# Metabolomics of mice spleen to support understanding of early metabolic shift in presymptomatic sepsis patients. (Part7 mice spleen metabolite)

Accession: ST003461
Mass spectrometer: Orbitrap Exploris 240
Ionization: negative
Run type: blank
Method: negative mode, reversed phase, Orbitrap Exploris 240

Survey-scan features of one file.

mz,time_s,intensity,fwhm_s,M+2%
247.962,308,4.4e4,24,-
408.789,308,3.2e4,28,-
302.874,308,2.8e4,27,-
173.876,309,3.4e4,45,-
176.979,309,2.5e4,28,-
142.914,310,2.3e4,11,-
285.853,312,5.3e4,44,-
220.814,312,2.5e4,42,-
242.852,313,3.7e4,60,-
534.780,313,3.3e4,30,-
165.844,314,9.6e4,67,-
285.909,314,5.0e4,147,-
257.819,315,8.8e4,68,-
223.839,316,3.7e4,54,-
673.705,317,2.4e4,28,-
184.856,318,2.9e4,47,-
217.902,318,2.6e4,18,-
227.902,318,2.6e4,14,-
191.860,318,2.4e4,27,-
275.906,318,2.8e4,42,-
299.825,318,2.5e4,36,-
476.776,319,4.9e4,33,-
375.843,319,3.7e4,52,-
330.827,319,2.6e4,14,-
193.857,319,2.5e4,12,-
324.835,319,2.5e4,59,-
404.846,321,4.2e4,33,-
724.703,321,3.2e4,52,-
100.953,321,2.9e4,79,-
483.794,321,2.5e4,59,-
230.874,321,2.3e4,27,-
203.886,321,7.9e4,36,-
115.921,321,2.8e4,28,-
521.774,322,6.2e4,64,-
466.817,322,4.0e4,14,-
472.834,322,3.7e4,19,-
420.841,322,3.3e4,54,-
316.801,323,6.1e4,25,-
318.798,323,3.7e4,19,-
495.791,323,2.7e4,31,-
484.789,324,5.4e4,69,-
157.899,325,7.6e4,43,-
279.906,325,6.3e4,39,-
169.925,325,6.1e4,46,-
228.908,325,2.4e4,16,-
265.851,326,6.8e4,68,-
100.905,326,2.7e4,6,-
228.846,327,9.9e4,70,-
556.720,327,4.1e4,32,-
325.833,327,3.2e4,16,-
191.932,327,2.5e4,4,-
305.860,328,4.1e4,14,-
310.857,328,2.6e4,26,-
327.832,328,2.4e4,16,-
533.775,328,5.4e4,55,-
289.934,328,5.1e4,42,-
185.875,328,4.7e4,38,-
224.895,329,7.5e4,27,-
159.897,329,3.5e4,27,-
326.903,329,2.6e4,7,-
233.861,330,4.9e4,29,-
317.091,330,3.9e4,3,-
222.950,330,2.4e4,42,-
525.808,330,2.3e4,14,-
124.886,331,2.3e4,29,-
349.868,331,9.6e4,20,-
434.980,331,9.0e4,4,-
334.961,331,8.1e4,4,-
465.983,331,5.7e4,4,-
305.021,331,4.6e4,3,-
146.935,331,4.4e4,34,-
320.865,331,4.0e4,9,-
321.872,331,3.9e4,15,-
377.000,331,3.6e4,3,-
180.034,331,3.4e4,7,-
134.047,331,3.3e4,22,-
305.870,331,3.2e4,11,-
448.010,331,3.2e4,3,-
294.841,331,3.1e4,7,-
199.007,331,2.9e4,6,-
353.021,331,2.3e4,3,-
316.057,332,9.5e4,3,-
305.989,332,9.1e4,3,-
240.109,332,9.0e4,3,-
229.937,332,9.0e4,4,-
766.040,332,9.0e4,3,-
118.993,332,8.2e4,5,-
429.977,332,8.2e4,3,-
255.045,332,7.7e4,3,-
265.023,332,7.7e4,3,-
157.931,332,7.5e4,3,-
143.952,332,7.1e4,3,-
309.984,332,7.1e4,3,-
301.989,332,6.2e4,3,-
302.080,332,6.0e4,3,-
367.027,332,5.8e4,3,-
175.942,332,5.5e4,4,-
316.018,332,5.4e4,3,-
290.057,332,5.3e4,3,-
141.936,332,4.9e4,3,-
191.020,332,3.8e4,4,-
465.954,332,3.7e4,3,-
287.088,332,3.6e4,5,-
203.074,332,3.6e4,4,-
186.934,332,3.5e4,7,-
659.094,332,3.4e4,3,-
454.027,332,3.2e4,3,-
147.942,332,2.8e4,51,-
338.830,332,2.3e4,9,-
272.048,333,7.7e4,3,-
299.919,333,7.4e4,5,-
306.028,333,7.3e4,3,-
433.133,333,7.2e4,3,-
322.998,333,6.7e4,3,-
378.008,333,6.4e4,3,-
241.083,333,6.2e4,5,-
185.947,333,6.1e4,5,-
511.149,333,4.8e4,3,-
334.097,333,4.2e4,3,-
277.060,333,3.9e4,3,-
189.940,333,3.8e4,5,-
89.941,333,3.1e4,13,-
611.913,333,2.9e4,3,-
462.005,333,2.4e4,3,-
375.003,333,1.0e5,4,-
332.964,333,8.6e4,4,-
334.035,333,7.7e4,4,-
355.076,333,7.7e4,3,-
339.838,333,7.5e4,8,-
319.993,333,6.4e4,3,-
306.009,333,5.6e4,2,-
609.913,333,5.6e4,4,-
531.970,333,4.1e4,5,-
252.997,333,3.9e4,4,-
324.006,333,3.8e4,3,-
453.953,333,3.8e4,4,-
341.835,333,3.7e4,6,-
386.004,333,2.5e4,5,-
455.952,333,2.4e4,3,-
336.958,333,2.3e4,3,-
210.950,334,5.3e4,5,-
155.897,334,4.5e4,4,-
158.847,334,3.9e4,8,-
228.960,334,3.7e4,17,-
580.910,334,3.0e4,5,-
159.894,334,2.9e4,5,-
220.845,335,2.5e4,65,-
375.977,335,2.5e4,4,-
246.965,335,4.4e4,72,-
133.907,336,1.0e5,11,-
283.856,337,9.3e4,56,-
85.947,337,9.0e4,4,-
119.908,337,8.6e4,4,-
122.894,337,7.8e4,69,-
265.890,337,6.0e4,16,-
101.934,337,5.8e4,4,-
163.897,337,5.4e4,4,-
134.895,337,5.0e4,2,-
232.859,337,4.2e4,19,-
169.907,337,3.9e4,29,-
155.909,337,3.3e4,29,-
121.905,337,3.2e4,6,-
159.860,337,2.8e4,82,-
463.793,337,2.6e4,15,-
234.856,337,2.3e4,23,-
275.918,337,4.4e4,7,-
173.876,340,3.2e4,84,-
599.718,340,2.9e4,9,-
420.789,340,2.4e4,44,-
295.882,340,4.6e4,16,-
255.861,340,2.6e4,9,-
673.705,340,2.4e4,31,-
317.973,341,2.5e4,4,-
280.869,341,2.3e4,22,-
275.880,342,6.8e4,85,-
267.848,342,5.5e4,68,-
408.789,342,3.0e4,47,-
162.934,342,2.5e4,41,-
143.884,343,6.0e4,54,-
145.881,343,3.9e4,35,-
512.794,343,3.4e4,33,-
189.870,344,9.0e4,39,-
179.842,344,3.3e4,24,-
218.867,344,2.9e4,19,-
203.844,345,3.6e4,20,-
255.822,345,9.5e4,58,-
177.845,345,2.7e4,14,-
275.824,345,2.4e4,54,-
257.819,346,8.0e4,59,-
185.884,346,5.5e4,87,-
496.790,347,4.8e4,27,-
157.863,347,4.8e4,39,-
210.879,347,3.7e4,20,-
211.831,347,3.5e4,50,-
259.816,347,3.3e4,72,-
134.895,347,3.1e4,7,-
500.784,348,3.2e4,33,-
215.905,348,2.8e4,14,-
654.720,348,2.7e4,21,-
611.718,348,4.1e4,41,-
277.877,349,2.8e4,82,-
171.879,350,4.8e4,76,-
495.791,350,2.6e4,34,-
453.787,351,7.5e4,78,-
558.717,351,2.3e4,41,-
242.887,352,8.9e4,69,-
451.791,352,2.5e4,40,-
216.870,353,4.5e4,39,-
227.901,353,2.7e4,30,-
455.758,353,2.6e4,34,-
181.907,353,2.5e4,69,-
483.793,353,2.4e4,23,-
159.887,355,3.2e4,20,-
300.832,355,2.3e4,22,-
146.935,356,3.0e4,23,-
509.797,356,2.5e4,50,-
220.909,357,4.0e4,14,-
342.825,357,2.4e4,61,-
200.851,357,2.4e4,52,-
136.906,357,2.3e4,54,-
498.785,358,4.3e4,36,-
227.879,358,2.8e4,10,-
124.891,358,2.7e4,16,-
724.702,358,3.9e4,16,-
252.830,358,3.7e4,24,-
124.886,358,2.4e4,22,-
455.787,359,3.0e4,40,-
244.884,359,2.8e4,20,-
290.854,359,2.6e4,58,-
134.895,359,2.3e4,4,-
223.840,360,3.9e4,70,-
94.917,360,2.3e4,34,-
322.879,361,2.6e4,10,-
298.835,363,4.7e4,22,-
128.871,363,2.9e4,82,-
657.717,364,3.4e4,16,-
472.761,364,2.6e4,63,-
217.851,364,2.4e4,63,-
146.935,365,3.4e4,22,-
257.857,365,2.4e4,50,-
88.933,365,2.4e4,54,-
667.704,365,2.4e4,44,-
99.926,366,3.3e4,8,-
285.853,367,5.5e4,40,-
247.885,367,2.8e4,58,-
195.855,367,3.2e4,78,-
346.047,368,2.4e4,4,-
308.864,369,7.2e4,103,-
171.012,369,3.0e4,8,-
474.781,370,2.5e4,24,-
262.858,371,3.6e4,64,-
243.033,372,3.9e4,3,-
172.830,372,9.2e4,85,-
238.858,373,9.9e4,19,-
240.855,373,7.3e4,43,-
174.865,373,4.7e4,27,-
145.051,373,2.8e4,7,-
212.864,373,2.5e4,12,-
679.705,373,2.4e4,46,-
214.880,374,3.7e4,24,-
175.960,374,2.4e4,6,-
159.878,376,2.6e4,80,-
191.855,376,2.7e4,80,-
234.855,377,2.3e4,17,-
271.874,378,3.4e4,63,-
177.845,378,2.5e4,11,-
199.851,378,2.3e4,7,-
303.913,379,1.0e5,26,-
291.885,379,9.9e4,4,-
121.905,379,3.0e4,14,-
302.913,379,2.6e4,6,-
282.989,379,2.6e4,5,-
165.844,379,8.3e4,79,-
186.853,380,3.1e4,49,-
209.923,381,3.9e4,20,-
141.868,382,6.3e4,75,-
242.852,382,5.8e4,74,-
121.029,382,2.7e4,19,-
165.019,383,5.7e4,5,-
193.839,383,5.4e4,52,-
218.817,383,3.2e4,50,-
280.825,383,2.8e4,20,-
278.829,383,2.7e4,38,-
263.853,383,2.3e4,49,-
519.778,384,2.4e4,33,-
178.865,384,2.4e4,42,-
265.851,385,7.5e4,77,-
174.829,385,4.7e4,46,-
180.862,385,2.6e4,57,-
378.918,386,2.5e4,14,-
228.897,386,2.4e4,29,-
99.926,387,2.9e4,14,-
341.836,388,2.5e4,10,-
466.748,388,2.3e4,41,-
213.964,388,8.8e4,4,-
212.882,388,4.4e4,35,-
340.836,388,3.3e4,43,-
232.840,388,2.5e4,22,-
305.952,389,3.3e4,3,-
271.972,389,2.7e4,3,-
269.975,390,5.7e4,4,-
316.801,390,9.9e4,53,-
265.877,390,3.7e4,68,-
162.933,390,2.3e4,11,-
271.166,391,5.5e4,4,-
134.875,391,3.9e4,63,-
168.876,391,2.5e4,49,-
679.705,391,2.4e4,19,-
257.049,392,5.6e4,3,-
138.860,392,2.5e4,16,-
191.932,392,2.8e4,21,-
480.811,393,2.3e4,12,-
455.786,394,3.0e4,17,-
217.871,395,2.9e4,11,-
495.791,395,2.7e4,15,-
130.875,396,4.2e4,42,-
143.865,396,4.1e4,33,-
303.926,396,3.6e4,7,-
293.897,396,2.5e4,10,-
456.788,396,2.4e4,18,-
667.705,396,2.3e4,15,-
136.872,397,4.3e4,64,-
522.775,397,2.3e4,19,-
318.872,397,2.3e4,6,-
185.875,397,8.3e4,79,-
269.877,397,5.8e4,8,-
195.904,397,3.4e4,42,-
179.841,397,2.4e4,6,-
178.904,398,4.0e4,41,-
220.814,398,3.5e4,12,-
147.947,398,2.3e4,10,-
124.891,399,2.7e4,8,-
241.083,399,2.5e4,21,-
273.881,399,2.4e4,51,-
159.066,400,5.3e4,3,-
219.951,400,4.4e4,66,-
191.843,400,4.2e4,38,-
160.976,400,2.4e4,21,-
110.976,401,2.8e4,27,-
440.887,401,2.6e4,7,-
558.717,401,2.3e4,6,-
193.857,402,5.7e4,52,-
199.851,402,2.4e4,4,-
299.825,403,2.9e4,63,-
271.835,403,2.7e4,54,-
417.852,403,2.6e4,18,-
199.887,403,4.6e4,67,-
204.897,403,4.5e4,66,-
176.906,403,2.5e4,10,-
331.907,404,6.3e4,3,-
341.935,404,5.4e4,4,-
225.008,404,3.0e4,5,-
599.718,404,2.4e4,10,-
121.029,405,7.1e4,5,-
330.827,405,2.9e4,94,-
165.933,405,2.4e4,52,-
626.705,405,2.3e4,5,-
207.012,406,5.6e4,3,-
219.951,406,3.5e4,5,-
195.913,406,2.7e4,124,-
281.863,406,3.0e4,55,-
195.837,406,2.8e4,53,-
318.798,407,7.0e4,72,-
184.856,407,5.0e4,44,-
106.944,407,2.5e4,38,-
181.853,407,2.4e4,4,-
524.775,408,3.7e4,52,-
606.735,408,3.4e4,42,-
261.900,408,3.1e4,38,-
223.901,409,7.8e4,11,-
87.925,409,2.5e4,38,-
219.951,410,4.4e4,12,-
331.036,410,5.7e4,3,-
377.041,410,4.5e4,3,-
218.868,410,3.3e4,15,-
236.979,411,8.7e4,3,-
367.013,411,6.9e4,3,-
281.902,411,4.6e4,57,-
356.984,411,3.4e4,3,-
529.802,411,2.4e4,5,-
124.891,411,2.3e4,12,-
175.942,411,2.3e4,11,-
270.971,412,6.9e4,31,-
176.979,412,3.6e4,24,-
365.885,412,3.1e4,16,-
210.867,412,7.4e4,37,-
187.842,412,4.3e4,52,-
279.866,412,4.1e4,38,-
190.933,412,2.6e4,7,-
586.818,412,2.5e4,13,-
154.974,413,4.1e4,88,-
136.984,413,3.7e4,44,-
224.909,413,3.4e4,66,-
237.855,413,2.7e4,24,-
180.919,413,2.6e4,7,-
121.913,413,2.3e4,11,-
269.838,414,3.2e4,53,-
232.840,414,2.8e4,38,-
679.705,414,2.4e4,15,-
214.867,414,8.3e4,46,-
